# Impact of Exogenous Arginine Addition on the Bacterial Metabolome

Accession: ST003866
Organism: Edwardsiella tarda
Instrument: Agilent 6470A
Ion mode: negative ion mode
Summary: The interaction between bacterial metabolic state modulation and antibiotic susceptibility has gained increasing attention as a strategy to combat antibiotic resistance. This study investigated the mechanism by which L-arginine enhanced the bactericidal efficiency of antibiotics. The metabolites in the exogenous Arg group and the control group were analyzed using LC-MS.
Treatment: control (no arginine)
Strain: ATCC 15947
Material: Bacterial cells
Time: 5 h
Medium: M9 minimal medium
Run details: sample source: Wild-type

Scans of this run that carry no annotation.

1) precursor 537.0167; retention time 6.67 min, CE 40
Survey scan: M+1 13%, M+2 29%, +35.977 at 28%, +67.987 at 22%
MZ                RelativeIntensity
===================================
219.2574          45.2
302.9871          38.6
352.9827          100.0
372.9891          77.7
392.9924          55.3
413.0046          42.2
436.9921          40.1
456.9975          24.2
476.9918          20.3
537.0117          66.8

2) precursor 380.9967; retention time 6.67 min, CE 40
MZ                RelativeIntensity
===================================
78.9579           17.8
252.9872          23.2
264.9882          14.5
266.9852          15.0
280.9807          15.2
290.9844          31.7
300.9878          33.7
320.9951          31.5
340.9805          100.0
360.9877          58.3

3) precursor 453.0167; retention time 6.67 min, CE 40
MZ                RelativeIntensity
===================================
112.9843          100.0
180.9722          15.7
217.9234          16.7
248.9598          32.1
285.2069          28.0
328.9804          7.8
352.9832          9.1
392.9851          9.7
412.9856          8.5
432.9908          11.5

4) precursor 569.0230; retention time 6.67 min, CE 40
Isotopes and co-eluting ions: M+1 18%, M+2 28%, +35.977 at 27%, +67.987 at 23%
MZ                RelativeIntensity
===================================
218.8198          89.0
314.9883          33.9
364.9813          100.0
384.9883          56.5
404.9937          52.0
425.0022          39.9
445.0085          16.5
468.9995          16.5
549.0093          22.6
569.0169          39.6

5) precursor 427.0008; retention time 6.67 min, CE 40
MZ                RelativeIntensity
===================================
112.9841          41.7
290.9834          74.7
318.9772          45.2
326.9844          82.2
338.9842          53.3
346.9919          69.7
358.9930          53.1
366.9816          79.3
386.9905          100.0
406.9950          89.2

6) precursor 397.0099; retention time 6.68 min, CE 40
MZ                RelativeIntensity
===================================
90.9322           52.7
192.9279          34.3
240.9876          45.1
288.9876          45.9
290.9850          79.7
316.9805          32.0
328.9806          40.1
336.9871          42.8
356.9750          100.0
376.9829          85.4

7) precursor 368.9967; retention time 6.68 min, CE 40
MZ                RelativeIntensity
===================================
164.9267          19.4
216.9884          16.1
240.9887          14.3
252.9886          20.9
280.9801          16.1
288.9875          35.2
300.9887          17.1
308.9922          22.4
328.9803          100.0
348.9878          71.4

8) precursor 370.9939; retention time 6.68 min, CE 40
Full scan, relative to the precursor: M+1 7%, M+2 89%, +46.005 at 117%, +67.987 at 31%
MZ                RelativeIntensity
===================================
216.9883          14.7
264.9890          20.8
266.9837          25.8
290.9828          33.2
302.9838          38.1
304.9817          14.7
310.9890          17.4
330.9837          34.3
350.9844          55.8
370.9901          100.0

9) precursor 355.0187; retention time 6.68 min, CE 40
MZ                RelativeIntensity
===================================
154.9915          14.4
228.9886          33.4
244.9827          16.6
264.9889          16.5
266.9852          51.2
274.9908          19.9
294.9757          41.2
306.9783          16.1
314.9837          100.0
334.9907          65.7

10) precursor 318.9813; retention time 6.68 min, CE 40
MZ                RelativeIntensity
===================================
116.9944          18.2
154.9912          18.1
204.9890          18.4
218.1183          28.5
232.9840          23.4
238.9912          15.8
278.9832          94.4
290.9857          29.6
298.9928          70.3
318.9849          100.0

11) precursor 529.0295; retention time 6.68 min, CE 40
MZ                RelativeIntensity
===================================
220.9859          95.6
276.9893          89.8
290.9867          54.7
296.9967          60.9
324.9909          97.7
344.9966          79.3
364.9981          72.8
448.9981          100.0
468.9956          72.7
489.0023          70.0

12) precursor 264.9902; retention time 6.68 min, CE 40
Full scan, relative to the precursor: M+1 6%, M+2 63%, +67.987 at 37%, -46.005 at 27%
MZ                RelativeIntensity
===================================
112.9837          5.7
116.9938          3.9
178.9915          20.4
196.8672          4.3
196.9998          4.3
214.9899          3.7
216.9886          46.0
224.9951          5.4
244.9824          45.4
264.9883          100.0

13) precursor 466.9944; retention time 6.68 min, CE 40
MZ                RelativeIntensity
===================================
78.9578           35.6
269.2123          63.8
302.9842          41.4
338.9856          36.8
340.9854          31.6
386.9861          39.4
406.9870          39.1
426.9801          37.2
446.9941          44.2
466.9972          100.0

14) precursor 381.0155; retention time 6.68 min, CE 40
MZ                RelativeIntensity
===================================
78.9578           26.3
252.9879          21.8
264.9881          17.2
266.9867          17.6
280.9807          15.9
290.9849          35.3
300.9881          33.4
320.9951          40.5
340.9807          100.0
360.9894          49.7

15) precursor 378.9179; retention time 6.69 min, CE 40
MZ                RelativeIntensity
===================================
118.9651          5.2
146.9601          49.2
174.9552          100.0
242.9430          24.0
250.9933          5.4
252.9890          8.0
290.9854          26.5
318.9784          25.2
338.9841          24.8
358.9908          19.5

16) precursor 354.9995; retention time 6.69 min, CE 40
MZ                RelativeIntensity
===================================
216.9892          18.1
228.9876          30.7
240.9887          16.4
244.9837          18.0
264.9900          19.8
266.9848          47.0
274.9924          17.6
294.9821          30.1
314.9842          100.0
334.9913          73.5

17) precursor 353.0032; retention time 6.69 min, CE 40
MZ                RelativeIntensity
===================================
102.9477          26.0
148.9555          26.8
216.9883          39.2
228.9889          32.9
264.9881          52.7
266.9857          100.0
284.9961          30.3
292.9796          49.1
312.9859          56.0
332.9831          87.2

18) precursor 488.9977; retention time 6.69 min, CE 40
MZ                RelativeIntensity
===================================
148.9559          34.8
253.2169          68.0
314.9857          29.6
388.9810          63.8
408.9878          45.6
421.2349          29.2
428.9907          54.8
448.9950          50.4
468.9986          61.0
489.0025          100.0

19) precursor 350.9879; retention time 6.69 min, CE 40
MZ                RelativeIntensity
===================================
216.9889          18.2
218.7640          13.4
240.9881          13.6
264.9903          14.9
266.9870          13.3
290.9831          62.5
302.9842          25.9
310.9915          34.6
330.9891          42.6
350.9839          100.0

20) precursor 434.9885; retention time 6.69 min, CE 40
MZ                RelativeIntensity
===================================
78.9578           6.3
110.9839          4.3
167.0103          4.0
267.2328          100.0
290.9847          4.6
311.9738          3.8
326.9845          4.4
374.9846          5.1
394.9857          4.6
414.9911          6.1

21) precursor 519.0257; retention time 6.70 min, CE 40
MZ                RelativeIntensity
===================================
78.9579           32.2
134.0459          100.0
248.0969          17.6
314.9865          53.4
334.9927          43.0
354.9965          29.5
375.0034          19.9
438.9951          19.9
458.9924          15.7
479.0012          21.7

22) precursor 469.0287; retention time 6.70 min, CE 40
MZ                RelativeIntensity
===================================
264.9887          98.4
284.9956          73.5
302.9871          50.2
305.0029          89.5
325.0075          59.7
364.9851          50.8
388.9820          92.1
408.9944          61.7
428.9939          100.0
448.9925          67.8

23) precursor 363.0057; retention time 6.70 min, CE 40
MZ                RelativeIntensity
===================================
130.9826          19.9
158.9774          37.0
228.9885          19.8
256.9830          22.3
266.9860          18.7
282.9995          21.1
302.9836          100.0
314.9830          25.1
322.9908          83.1
342.9803          71.4

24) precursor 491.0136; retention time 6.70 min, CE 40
MZ                RelativeIntensity
===================================
219.1125          100.0
276.9885          29.8
314.9875          37.2
362.9900          32.9
366.9772          71.5
390.9907          43.5
410.9928          39.1
430.9916          50.6
450.9874          61.7
470.9925          63.0

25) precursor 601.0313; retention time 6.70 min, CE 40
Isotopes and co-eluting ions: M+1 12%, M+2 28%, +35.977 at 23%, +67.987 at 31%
MZ                RelativeIntensity
===================================
68.9945           35.3
217.7869          82.8
267.1980          30.0
296.2680          36.6
326.9854          79.5
376.9805          100.0
396.9917          55.3
416.9945          69.1
437.0023          48.3
457.0098          37.7

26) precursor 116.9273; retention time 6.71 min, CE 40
MZ                RelativeIntensity
===================================
99.9246           18.4
100.9247          2.2
116.9276          100.0

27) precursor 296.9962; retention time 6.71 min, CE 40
MZ                RelativeIntensity
===================================
92.9265           4.0
140.9943          4.8
190.9912          7.5
209.0012          4.8
228.9882          36.1
236.9959          4.0
248.9956          17.8
256.9828          48.2
276.9886          44.7
296.9959          100.0

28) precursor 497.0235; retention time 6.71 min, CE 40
MZ                RelativeIntensity
===================================
219.9109          100.0
221.1541          75.2
236.1055          77.5
264.9890          78.9
332.9958          57.2
361.1632          78.8
376.9876          65.1
436.9908          67.0
457.0027          87.9
476.9960          69.4

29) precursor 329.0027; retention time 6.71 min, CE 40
MZ                RelativeIntensity
===================================
90.9323           51.2
115.9197          17.1
146.9222          30.5
192.9277          24.0
202.9925          20.6
240.9882          69.5
260.9962          21.0
268.9827          71.7
288.9886          100.0
308.9962          84.5

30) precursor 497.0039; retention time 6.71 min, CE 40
MZ                RelativeIntensity
===================================
221.1535          89.3
236.1050          71.4
264.9901          74.6
267.1969          60.2
361.1640          71.6
376.9886          63.1
416.9865          58.8
436.9955          59.2
457.0001          71.7
476.9949          100.0

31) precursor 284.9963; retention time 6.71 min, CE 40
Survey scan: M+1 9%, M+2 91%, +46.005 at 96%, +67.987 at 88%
MZ                RelativeIntensity
===================================
115.9197          15.5
120.9609          10.1
148.9555          14.2
178.9918          32.9
216.9883          49.5
217.8680          38.6
224.9966          10.7
244.9821          65.5
264.9879          100.0
268.9424          22.0

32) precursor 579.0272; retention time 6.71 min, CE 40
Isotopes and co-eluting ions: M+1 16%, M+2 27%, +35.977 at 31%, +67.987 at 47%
MZ                RelativeIntensity
===================================
102.9554          100.0
152.9949          56.7
294.9987          45.4
306.9181          35.1
315.0056          37.8
326.9847          86.1
374.9876          55.6
394.9916          48.7
414.9993          63.8
435.0004          46.3

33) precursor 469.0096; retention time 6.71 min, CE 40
MZ                RelativeIntensity
===================================
218.0811          100.0
264.9886          81.6
278.9867          39.5
284.9956          40.8
305.0009          47.5
368.9865          38.8
388.9892          61.1
408.9899          50.3
428.9814          68.1
448.9912          83.5

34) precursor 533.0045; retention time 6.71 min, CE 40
MZ                RelativeIntensity
===================================
218.0711          24.7
267.1967          72.1
268.1996          27.9
288.9896          23.1
295.2625          28.9
296.2674          100.0
308.9957          29.0
329.0004          21.5
464.2926          47.3
533.0103          25.7

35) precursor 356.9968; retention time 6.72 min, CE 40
MZ                RelativeIntensity
===================================
116.9947          16.2
240.9887          36.0
266.9853          68.2
268.9822          32.4
276.9868          33.5
288.9877          28.7
290.9839          28.9
296.9958          36.0
316.9796          100.0
336.9881          79.6

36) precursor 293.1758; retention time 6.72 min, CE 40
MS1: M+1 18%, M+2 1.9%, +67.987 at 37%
MZ                RelativeIntensity
===================================
71.0126           6.0
192.1148          9.5
193.1590          9.6
205.1224          4.8
220.1463          46.9
221.1542          100.0
222.1579          5.3
236.1050          77.5
237.1085          4.9
293.1758          30.6

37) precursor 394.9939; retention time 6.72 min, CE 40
MZ                RelativeIntensity
===================================
102.9474          14.3
190.9273          17.3
219.2543          15.7
227.2011          100.0
314.9846          44.4
330.9790          19.6
334.9893          28.1
354.9824          34.7
374.9892          42.1
394.9970          62.8

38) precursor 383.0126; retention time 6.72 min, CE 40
MZ                RelativeIntensity
===================================
219.2113          34.2
228.9900          27.1
266.9845          41.0
278.9867          31.6
302.9833          97.2
314.9845          56.6
316.9835          26.0
322.9917          100.0
342.9817          91.1
362.9894          96.0

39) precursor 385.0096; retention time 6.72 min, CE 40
MZ                RelativeIntensity
===================================
112.9844          100.0
180.9721          14.4
240.9877          3.8
248.9599          13.7
276.9868          4.8
278.9860          6.3
316.9810          5.4
324.9873          7.2
344.9848          7.9
364.9805          13.1

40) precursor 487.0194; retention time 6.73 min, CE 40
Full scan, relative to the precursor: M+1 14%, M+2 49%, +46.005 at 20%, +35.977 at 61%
MZ                RelativeIntensity
===================================
221.1809          50.1
302.9856          100.0
322.9917          84.8
338.9874          47.0
342.9983          46.5
363.0049          45.0
406.9937          45.3
426.9923          35.9
446.9977          44.3
466.9922          54.2

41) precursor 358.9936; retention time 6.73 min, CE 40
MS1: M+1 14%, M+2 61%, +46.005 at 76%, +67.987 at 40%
MZ                RelativeIntensity
===================================
218.8999          17.0
240.9876          8.9
250.9909          8.9
252.9875          9.3
290.9844          41.5
298.9915          12.3
318.9769          41.2
338.9839          41.7
342.9612          13.5
358.9914          100.0

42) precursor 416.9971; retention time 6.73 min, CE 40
MZ                RelativeIntensity
===================================
218.9563          47.4
240.9873          29.9
288.9876          42.6
290.9863          70.3
326.9839          29.8
328.9802          36.3
336.9883          46.0
356.9773          61.9
376.9812          100.0
396.9886          74.1

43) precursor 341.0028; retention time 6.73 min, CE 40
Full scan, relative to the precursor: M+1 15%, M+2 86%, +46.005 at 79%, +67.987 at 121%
MZ                RelativeIntensity
===================================
204.9887          23.5
216.9891          25.5
218.7815          55.8
252.9889          85.6
254.9852          66.4
272.9958          37.7
280.9813          54.1
290.9854          38.8
300.9890          100.0
320.9982          71.6

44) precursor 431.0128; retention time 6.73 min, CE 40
MZ                RelativeIntensity
===================================
78.9579           26.3
264.9907          24.8
278.9873          26.0
302.9836          38.3
330.9765          37.0
340.9809          30.9
350.9828          51.9
370.9860          50.5
390.9784          100.0
410.9971          66.4

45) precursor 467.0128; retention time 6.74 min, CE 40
MZ                RelativeIntensity
===================================
78.9579           9.0
218.1038          13.2
251.2007          10.5
269.2121          100.0
270.2158          19.9
302.9837          9.5
322.9928          8.9
406.9880          10.7
426.9848          12.0
446.9912          10.0

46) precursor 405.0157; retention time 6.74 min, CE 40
MZ                RelativeIntensity
===================================
200.8803          36.5
240.9894          26.6
276.9877          41.3
278.9836          33.8
281.0018          28.3
304.9861          28.3
324.9884          56.8
344.9865          46.4
364.9807          100.0
384.9930          66.0

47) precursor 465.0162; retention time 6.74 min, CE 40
MZ                RelativeIntensity
===================================
78.9578           12.0
127.1115          5.1
214.0480          5.1
267.1968          100.0
267.2318          8.7
268.2001          51.8
269.2114          5.8
295.2638          16.6
296.2674          52.4
297.2703          9.2

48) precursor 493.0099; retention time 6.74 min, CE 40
MZ                RelativeIntensity
===================================
78.9578           20.0
152.9948          25.1
227.2009          33.4
267.2325          39.5
270.9231          23.5
344.9410          100.0
392.9852          18.4
412.9921          21.4
432.9930          19.6
452.9919          19.4

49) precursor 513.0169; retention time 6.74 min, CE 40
MZ                RelativeIntensity
===================================
104.9528          66.8
112.9845          56.5
267.2322          51.2
288.9897          62.0
290.9871          46.6
364.9876          70.2
432.9925          62.2
452.9839          100.0
472.9883          95.8
494.9764          56.4

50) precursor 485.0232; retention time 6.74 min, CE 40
MZ                RelativeIntensity
===================================
287.2224          100.0
288.9874          24.0
290.9887          40.8
340.9814          51.3
364.9892          32.2
376.9875          42.4
404.9911          40.1
424.9914          36.5
444.9942          49.1
464.9913          57.6

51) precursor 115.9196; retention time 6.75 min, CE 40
MZ                RelativeIntensity
===================================
99.9246           43.3
99.9446           0.6
100.9247          1.7
115.9197          100.0

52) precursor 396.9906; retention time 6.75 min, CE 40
MZ                RelativeIntensity
===================================
90.9324           26.1
192.9281          23.1
240.9878          24.2
288.9865          21.7
290.9856          52.5
328.9796          19.3
336.9880          25.1
356.9742          56.8
376.9808          50.6
396.9889          100.0

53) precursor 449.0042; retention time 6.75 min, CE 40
MZ                RelativeIntensity
===================================
217.8632          100.0
264.9908          31.5
281.2489          48.3
300.9909          36.0
302.9852          40.1
340.9854          33.1
368.9868          57.7
388.9854          72.8
408.9874          65.9
428.9925          66.2

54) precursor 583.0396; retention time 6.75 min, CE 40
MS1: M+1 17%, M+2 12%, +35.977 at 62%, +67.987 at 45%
MZ                RelativeIntensity
===================================
146.9600          41.5
174.9551          100.0
242.9431          45.4
310.9314          20.0
338.9850          37.2
352.9840          12.9
358.9931          28.2
378.9994          22.7
399.0041          21.9
419.0131          15.3

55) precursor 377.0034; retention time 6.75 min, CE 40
MZ                RelativeIntensity
===================================
240.9881          59.6
268.9810          45.3
276.9862          39.2
288.9886          48.0
290.9849          82.2
296.9953          41.3
316.9878          68.1
328.9792          41.0
336.9880          66.4
356.9842          100.0

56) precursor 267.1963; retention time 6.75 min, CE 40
MZ                RelativeIntensity
===================================
115.9195          29.1
116.9946          10.3
130.9430          24.4
178.9903          16.0
206.9853          13.6
216.9887          24.1
218.1606          19.7
226.9925          24.3
247.0005          19.8
267.1946          100.0

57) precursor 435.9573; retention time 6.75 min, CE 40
MZ                RelativeIntensity
===================================
78.9578           7.2
110.9840          3.9
167.0103          5.1
171.1377          3.3
185.0211          3.0
267.1983          5.2
267.2327          100.0
268.2359          15.4
311.9739          12.7
435.9539          8.3

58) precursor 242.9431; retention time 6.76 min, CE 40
MZ                RelativeIntensity
===================================
92.9946           2.7
118.9650          18.6
146.9602          73.6
160.9757          3.2
174.9553          100.0
181.1590          40.0
202.9925          3.7
220.1763          3.5
223.0012          4.7
225.1492          59.2

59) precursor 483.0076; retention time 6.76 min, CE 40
MZ                RelativeIntensity
===================================
218.7819          100.0
287.2231          43.5
290.9850          59.0
338.9877          38.0
358.9915          36.9
362.9892          47.2
402.9853          57.7
422.9929          47.0
442.9967          41.6
462.9944          60.3

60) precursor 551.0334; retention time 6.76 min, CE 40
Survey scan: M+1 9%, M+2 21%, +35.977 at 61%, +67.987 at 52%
MZ                RelativeIntensity
===================================
219.0298          55.4
219.0564          42.4
326.9851          100.0
346.9910          83.2
366.9995          66.5
387.0036          55.1
407.0146          33.3
450.9934          41.1
470.9990          34.9
531.0146          26.4

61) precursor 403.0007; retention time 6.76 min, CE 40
MZ                RelativeIntensity
===================================
115.9195          71.3
130.9430          93.9
218.7555          45.4
302.9825          51.6
314.9852          97.2
316.9809          50.7
322.9929          48.0
342.9866          95.4
362.9850          96.4
382.9860          100.0

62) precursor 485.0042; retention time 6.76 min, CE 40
MZ                RelativeIntensity
===================================
78.9578           25.3
287.2226          90.9
290.9863          42.6
340.9809          60.9
360.9908          29.0
404.9850          36.5
424.9832          51.5
444.9864          51.6
464.9949          54.4
484.9985          100.0

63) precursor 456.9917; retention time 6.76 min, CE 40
MZ                RelativeIntensity
===================================
78.9579           90.8
288.2270          57.0
288.9895          34.1
290.9862          37.8
326.9864          33.9
356.9932          32.4
376.9869          99.9
396.9918          85.3
416.9836          87.2
436.9971          100.0

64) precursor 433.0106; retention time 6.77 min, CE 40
MZ                RelativeIntensity
===================================
268.9428          26.6
276.9886          23.9
284.9729          100.0
324.9908          23.6
326.9879          23.0
352.9809          60.0
364.9847          24.3
372.9877          50.9
392.9798          50.5
412.9872          55.8

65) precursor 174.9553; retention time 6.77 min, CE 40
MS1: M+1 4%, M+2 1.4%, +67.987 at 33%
MZ                RelativeIntensity
===================================
102.9698          1.6
116.9273          3.4
118.9651          34.7
132.9806          1.2
146.9327          1.1
146.9603          100.0
146.9950          1.1
147.9629          1.2
160.9759          4.5
174.9551          14.0

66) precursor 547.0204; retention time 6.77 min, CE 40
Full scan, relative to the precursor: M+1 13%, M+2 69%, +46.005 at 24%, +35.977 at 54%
MZ                RelativeIntensity
===================================
78.9580           53.5
206.8972          56.5
314.9843          92.1
342.9816          62.5
350.9872          55.4
362.9883          74.3
402.9876          47.6
466.9897          60.9
507.0010          60.9
547.0151          100.0

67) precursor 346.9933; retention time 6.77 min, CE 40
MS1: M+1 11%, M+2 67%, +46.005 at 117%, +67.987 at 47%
MZ                RelativeIntensity
===================================
190.9920          6.8
219.7581          11.7
219.7837          7.3
240.9885          26.0
256.9833          6.4
278.9842          34.8
286.9941          11.9
306.9779          55.1
326.9838          49.0
346.9910          100.0

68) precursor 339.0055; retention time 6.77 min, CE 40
MZ                RelativeIntensity
===================================
96.9589           91.1
218.2320          57.5
240.9896          20.2
250.9924          29.7
252.9893          21.2
258.9984          23.0
278.9835          93.5
290.9844          84.7
298.9912          82.4
318.9842          100.0

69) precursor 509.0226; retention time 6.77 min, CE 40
MZ                RelativeIntensity
===================================
174.9546          47.3
217.7795          100.0
217.8067          74.2
304.9134          53.4
388.9871          35.4
408.9937          44.2
428.9929          51.5
448.9959          53.4
468.9942          58.8
489.0005          61.8

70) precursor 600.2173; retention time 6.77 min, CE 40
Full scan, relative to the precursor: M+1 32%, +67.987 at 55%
MZ                RelativeIntensity
===================================
78.9576           7.7
112.9842          9.3
267.1967          100.0
296.2666          6.9
326.9848          4.0
376.9845          4.8
396.9895          4.9
436.9998          4.5
457.0042          4.8
464.2383          53.8

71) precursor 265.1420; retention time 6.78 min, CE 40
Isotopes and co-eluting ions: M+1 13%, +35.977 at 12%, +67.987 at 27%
MZ                RelativeIntensity
===================================
79.9563           2.2
178.9916          4.6
197.1541          15.7
216.9887          13.1
217.1201          5.6
219.0692          2.7
237.1469          5.3
244.9831          9.0
249.1107          2.2
265.1424          100.0

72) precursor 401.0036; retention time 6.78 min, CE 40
MZ                RelativeIntensity
===================================
218.7846          41.4
265.1422          87.8
266.9868          23.7
290.9857          41.3
300.9883          33.8
314.9852          22.3
320.9915          21.4
340.9807          100.0
360.9886          54.6
380.9914          61.9

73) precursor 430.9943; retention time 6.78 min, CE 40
MZ                RelativeIntensity
===================================
218.8721          40.3
302.9840          29.3
314.9864          20.0
330.9749          25.6
340.9839          27.2
350.9830          38.3
370.9898          41.0
390.9822          61.2
410.9933          52.1
430.9879          100.0

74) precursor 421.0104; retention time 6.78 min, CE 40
MZ                RelativeIntensity
===================================
78.9578           14.7
148.9557          8.4
152.9950          24.6
253.2172          100.0
314.9837          8.2
340.9812          17.6
352.9820          8.2
360.9899          12.2
380.9792          16.4
400.9927          15.4

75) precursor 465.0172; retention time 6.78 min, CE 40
MZ                RelativeIntensity
===================================
78.9578           10.4
140.0107          3.2
214.0481          3.8
267.1968          100.0
267.2312          4.5
268.2000          39.5
269.2125          4.0
295.2639          6.7
296.2673          25.0
297.2706          3.8

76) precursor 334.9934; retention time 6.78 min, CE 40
MZ                RelativeIntensity
===================================
115.9194          46.7
130.9430          41.9
178.9914          14.1
216.9884          14.8
228.9887          38.8
266.9854          57.7
274.9916          18.8
294.9764          49.3
314.9838          100.0
334.9910          90.2

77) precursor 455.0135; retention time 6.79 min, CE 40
MZ                RelativeIntensity
===================================
78.9579           23.2
287.2226          100.0
290.9854          43.5
310.9920          22.7
326.9832          25.3
354.9786          22.5
374.9851          46.5
394.9878          32.2
414.9845          39.2
434.9988          38.4

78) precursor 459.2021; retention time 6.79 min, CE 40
MZ                RelativeIntensity
===================================
302.9863          54.7
338.9890          56.7
350.9881          54.9
352.9844          47.5
354.9819          47.8
358.9931          63.2
378.9883          92.2
398.9921          100.0
418.9862          91.4
438.9950          100.0

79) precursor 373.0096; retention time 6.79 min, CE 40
MZ                RelativeIntensity
===================================
216.9877          30.1
217.9012          33.6
217.9280          49.5
228.9888          32.2
264.9880          57.1
266.9856          71.0
292.9809          45.7
312.9886          54.2
332.9899          59.1
352.9804          100.0

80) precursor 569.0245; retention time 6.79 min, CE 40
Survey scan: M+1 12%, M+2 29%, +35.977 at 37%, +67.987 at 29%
MZ                RelativeIntensity
===================================
217.9712          100.0
217.9967          29.3
314.9867          50.7
364.9816          90.0
384.9890          53.3
404.9913          63.8
425.0003          49.2
445.0098          19.6
488.9927          22.9
529.0028          27.1

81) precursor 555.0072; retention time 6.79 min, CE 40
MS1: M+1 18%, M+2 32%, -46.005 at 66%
MZ                RelativeIntensity
===================================
218.8035          100.0
290.9859          24.9
340.9834          25.6
390.9777          78.4
410.9854          21.6
430.9933          22.7
474.9853          20.9
494.9907          31.4
514.9948          25.1
535.0021          29.9

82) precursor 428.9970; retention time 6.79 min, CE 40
MZ                RelativeIntensity
===================================
219.2446          65.4
252.9892          29.6
264.9901          25.2
300.9905          35.4
302.9851          62.1
340.9806          58.0
348.9894          45.9
368.9736          74.1
388.9828          100.0
408.9937          77.8

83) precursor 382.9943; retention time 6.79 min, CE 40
MZ                RelativeIntensity
===================================
256.9828          14.9
266.9857          29.4
282.9986          14.1
302.9837          50.8
314.9849          36.8
316.9841          14.0
322.9897          54.0
342.9804          50.1
362.9876          51.1
382.9909          100.0

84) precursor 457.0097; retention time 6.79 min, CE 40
MZ                RelativeIntensity
===================================
78.9579           51.3
264.9886          28.2
290.9875          43.5
302.9872          37.5
326.9866          51.2
356.9951          36.3
376.9817          100.0
396.9896          78.3
416.9803          97.8
436.9891          88.2

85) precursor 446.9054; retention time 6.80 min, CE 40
MZ                RelativeIntensity
===================================
146.9601          45.7
174.9551          100.0
218.1217          32.5
242.9432          35.6
290.9846          14.2
298.9918          12.0
338.9859          12.5
386.9850          13.1
406.9837          12.4
426.9858          15.7

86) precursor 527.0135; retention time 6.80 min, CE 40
MZ                RelativeIntensity
===================================
78.9578           15.7
218.1447          100.0
314.9848          19.8
352.9812          16.9
376.9803          18.7
426.9878          20.4
446.9916          18.6
466.9950          29.6
487.0091          16.2
506.9975          17.0

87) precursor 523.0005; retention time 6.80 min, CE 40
MZ                RelativeIntensity
===================================
78.9578           23.3
218.2241          100.0
295.2644          39.5
326.9831          21.0
374.9869          23.7
378.9831          40.1
398.9856          21.5
455.2403          24.4
482.9942          26.4
523.0012          58.3

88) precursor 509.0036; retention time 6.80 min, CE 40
MZ                RelativeIntensity
===================================
174.9550          58.0
276.9890          29.9
304.9142          50.6
314.9864          41.9
388.9879          48.1
408.9908          53.2
448.9914          58.4
468.9990          49.9
489.0079          54.4
508.9985          100.0

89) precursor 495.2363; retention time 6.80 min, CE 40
MZ                RelativeIntensity
===================================
152.9949          12.9
217.8430          35.6
267.1967          100.0
267.2328          23.5
302.9870          11.2
414.9807          20.2
434.9879          12.9
454.9937          17.2
474.9941          18.0
495.2309          37.9

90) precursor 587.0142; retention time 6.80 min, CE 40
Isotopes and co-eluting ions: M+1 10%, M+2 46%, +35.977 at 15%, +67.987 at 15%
MZ                RelativeIntensity
===================================
78.9579           42.4
302.9887          35.8
352.9836          43.2
402.9805          87.4
422.9905          100.0
442.9936          62.3
463.0016          41.5
466.9764          37.9
527.0040          44.7
587.0153          80.6

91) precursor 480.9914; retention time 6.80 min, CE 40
MZ                RelativeIntensity
===================================
219.9858          52.7
253.2166          25.8
314.9866          27.1
352.9846          28.0
380.9871          30.3
400.9892          32.7
420.9899          35.0
440.9861          28.4
460.9850          51.2
480.9953          100.0

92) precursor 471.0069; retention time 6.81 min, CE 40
MZ                RelativeIntensity
===================================
130.9433          45.1
218.1886          100.0
314.9866          31.6
342.9811          26.6
350.9891          36.8
370.9876          25.5
390.9879          38.5
410.9908          44.1
430.9950          43.7
450.9967          52.3

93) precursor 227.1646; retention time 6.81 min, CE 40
MZ                RelativeIntensity
===================================
86.9924           3.7
102.9872          4.2
114.9874          4.6
130.9824          29.3
142.9913          6.4
158.9775          32.0
162.9979          4.7
178.9913          6.1
206.9867          7.4
227.1646          100.0

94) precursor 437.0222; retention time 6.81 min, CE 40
MZ                RelativeIntensity
===================================
267.2326          42.1
268.2360          100.0
272.9977          28.1
290.9861          29.2
326.9864          27.1
336.9879          32.3
356.9877          27.3
376.9821          66.0
396.9934          63.1
416.9942          61.0

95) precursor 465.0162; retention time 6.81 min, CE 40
MZ                RelativeIntensity
===================================
78.9578           17.5
140.0106          5.3
196.0373          6.5
267.1967          100.0
267.2318          8.0
268.2000          42.5
269.2121          20.1
295.2637          11.1
296.2672          41.2
297.2707          5.9

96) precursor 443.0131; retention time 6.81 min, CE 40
MZ                RelativeIntensity
===================================
102.9556          73.1
112.9849          25.6
238.9313          33.5
314.9832          60.2
342.9774          70.6
352.9837          23.9
362.9835          56.0
382.9914          69.3
402.9821          100.0
422.9879          76.4

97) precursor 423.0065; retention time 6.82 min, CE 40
MZ                RelativeIntensity
===================================
78.9577           42.0
218.9291          70.5
254.2199          63.1
255.2330          100.0
278.9853          42.5
314.9851          68.4
342.9782          57.7
362.9850          74.8
382.9876          62.9
402.9832          79.1

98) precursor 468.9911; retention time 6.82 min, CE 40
MZ                RelativeIntensity
===================================
264.9893          33.2
269.2122          56.8
270.2159          58.8
271.2182          100.0
284.9954          27.2
388.9810          41.7
408.9888          41.1
428.9779          50.6
448.9911          43.4
468.9954          77.7

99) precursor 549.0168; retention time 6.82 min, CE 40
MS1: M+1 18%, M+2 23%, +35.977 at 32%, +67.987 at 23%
MZ                RelativeIntensity
===================================
78.9579           45.7
290.9881          43.6
360.9899          49.6
364.9853          100.0
384.9900          71.2
448.9915          47.3
468.9943          75.7
488.9934          45.3
508.9967          89.3
549.0110          100.0

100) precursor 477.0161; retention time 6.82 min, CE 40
MZ                RelativeIntensity
===================================
241.1811          44.8
281.2122          100.0
288.9893          32.3
302.9862          32.0
312.9868          31.7
376.9805          96.8
396.9841          83.5
416.9882          86.2
436.9902          84.6
457.0031          98.8

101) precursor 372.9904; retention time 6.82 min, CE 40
MZ                RelativeIntensity
===================================
216.9881          14.3
228.9892          13.1
264.9874          27.0
266.9850          32.1
292.9833          23.0
302.9872          12.2
312.9886          28.2
332.9922          33.8
352.9802          59.4
372.9889          100.0

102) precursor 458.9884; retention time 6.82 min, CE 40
MZ                RelativeIntensity
===================================
330.9836          24.3
338.9880          26.7
350.9873          23.1
352.9833          22.1
358.9893          32.8
378.9824          41.4
398.9941          33.4
418.9877          37.3
438.9853          47.0
458.9938          100.0

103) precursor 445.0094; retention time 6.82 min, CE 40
MZ                RelativeIntensity
===================================
240.9880          31.5
288.9893          33.4
290.9859          52.9
318.9780          28.3
324.9918          36.6
356.9781          28.6
364.9811          100.0
384.9887          63.8
404.9870          77.1
424.9905          87.5

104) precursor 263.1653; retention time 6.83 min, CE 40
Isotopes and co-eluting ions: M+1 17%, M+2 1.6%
MZ                RelativeIntensity
===================================
160.0885          3.8
162.1042          3.3
205.1593          4.6
217.1591          1.3
219.1750          7.3
223.0014          1.3
235.1699          5.7
242.9830          2.1
245.1546          2.0
263.1656          100.0

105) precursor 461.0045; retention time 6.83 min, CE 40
MZ                RelativeIntensity
===================================
218.8240          48.7
218.8513          58.0
302.9861          31.3
314.9876          37.5
352.9831          46.8
360.9918          28.2
380.9836          57.0
400.9875          57.6
420.9937          54.3
440.9873          100.0

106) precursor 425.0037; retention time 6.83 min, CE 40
MZ                RelativeIntensity
===================================
227.2003          36.5
276.9887          20.1
290.9865          32.5
314.9869          22.6
318.9810          21.6
324.9879          38.1
344.9948          26.5
364.9806          100.0
384.9902          79.5
404.9921          82.3

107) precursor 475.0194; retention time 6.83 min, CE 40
MZ                RelativeIntensity
===================================
302.9849          23.8
326.9860          72.4
354.9889          32.4
364.9851          24.5
366.9790          23.4
374.9886          64.3
394.9925          62.4
414.9821          100.0
434.9859          71.8
454.9889          99.3

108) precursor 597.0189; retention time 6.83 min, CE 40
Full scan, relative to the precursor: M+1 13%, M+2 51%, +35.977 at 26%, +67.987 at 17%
MZ                RelativeIntensity
===================================
78.9578           97.0
152.9948          100.0
217.7777          96.5
217.8162          78.8
312.9895          65.4
332.9960          58.9
364.9831          58.3
373.0079          75.9
432.9921          54.1
597.0111          53.9

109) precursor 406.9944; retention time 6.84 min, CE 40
MZ                RelativeIntensity
===================================
152.9950          27.5
219.1831          26.7
290.9835          28.0
318.9818          19.2
326.9846          45.6
340.9844          15.3
346.9913          49.5
366.9788          62.0
386.9899          54.8
406.9953          100.0

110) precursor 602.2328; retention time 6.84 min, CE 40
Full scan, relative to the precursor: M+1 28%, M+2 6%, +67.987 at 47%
MZ                RelativeIntensity
===================================
78.9578           8.1
112.9843          8.0
140.0109          4.4
155.1072          4.8
171.1013          4.4
218.9914          14.2
251.2020          10.8
269.2122          100.0
466.2568          72.0
534.2429          9.8

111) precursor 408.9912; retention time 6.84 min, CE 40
MZ                RelativeIntensity
===================================
218.9121          43.0
241.1804          85.6
300.9913          21.5
302.9848          24.0
304.9836          20.3
328.9921          20.2
340.9816          33.7
368.9830          41.8
388.9898          49.7
408.9875          100.0

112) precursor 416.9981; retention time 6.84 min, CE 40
MZ                RelativeIntensity
===================================
240.9898          33.3
288.9897          24.1
290.9865          65.5
308.9955          24.3
326.9862          25.2
328.9816          43.0
336.9917          32.0
356.9857          65.2
376.9825          100.0
396.9883          92.7

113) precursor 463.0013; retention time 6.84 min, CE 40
MZ                RelativeIntensity
===================================
78.9578           5.6
110.9840          3.4
167.0104          2.9
185.0213          2.8
219.0833          2.4
267.1967          15.7
295.2643          100.0
296.2675          1.6
402.9789          1.8
462.9962          2.8

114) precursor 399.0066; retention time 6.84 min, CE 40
MZ                RelativeIntensity
===================================
78.9578           57.6
194.9245          22.9
218.1917          84.0
290.9853          73.5
302.9864          23.8
318.9767          58.7
330.9856          24.0
338.9841          96.9
358.9902          78.1
378.9789          100.0

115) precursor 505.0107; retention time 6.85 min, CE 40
MZ                RelativeIntensity
===================================
152.9945          37.0
253.2184          41.0
267.2334          52.0
290.9872          34.4
340.9805          100.0
360.9909          48.3
380.9967          35.5
444.9925          39.7
484.9990          34.2
505.0040          76.5

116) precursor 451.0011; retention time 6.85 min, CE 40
MZ                RelativeIntensity
===================================
253.2163          13.1
283.1908          7.1
283.2640          100.0
314.9861          7.7
326.9873          7.2
350.9890          9.1
370.9872          13.7
390.9785          29.5
410.9871          16.7
430.9875          18.9

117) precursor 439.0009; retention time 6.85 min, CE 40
MZ                RelativeIntensity
===================================
78.9580           32.8
241.1808          59.8
242.1835          35.1
264.9896          37.7
290.9876          32.4
338.9845          68.4
358.9902          73.8
378.9805          93.0
398.9859          76.9
418.9950          100.0

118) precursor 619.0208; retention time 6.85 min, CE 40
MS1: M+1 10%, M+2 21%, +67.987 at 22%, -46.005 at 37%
MZ                RelativeIntensity
===================================
78.9578           63.3
115.9192          72.5
130.9431          26.5
152.9949          75.4
218.2623          100.0
414.9830          68.0
434.9889          53.2
454.9875          25.6
474.9980          28.2
619.0226          24.0
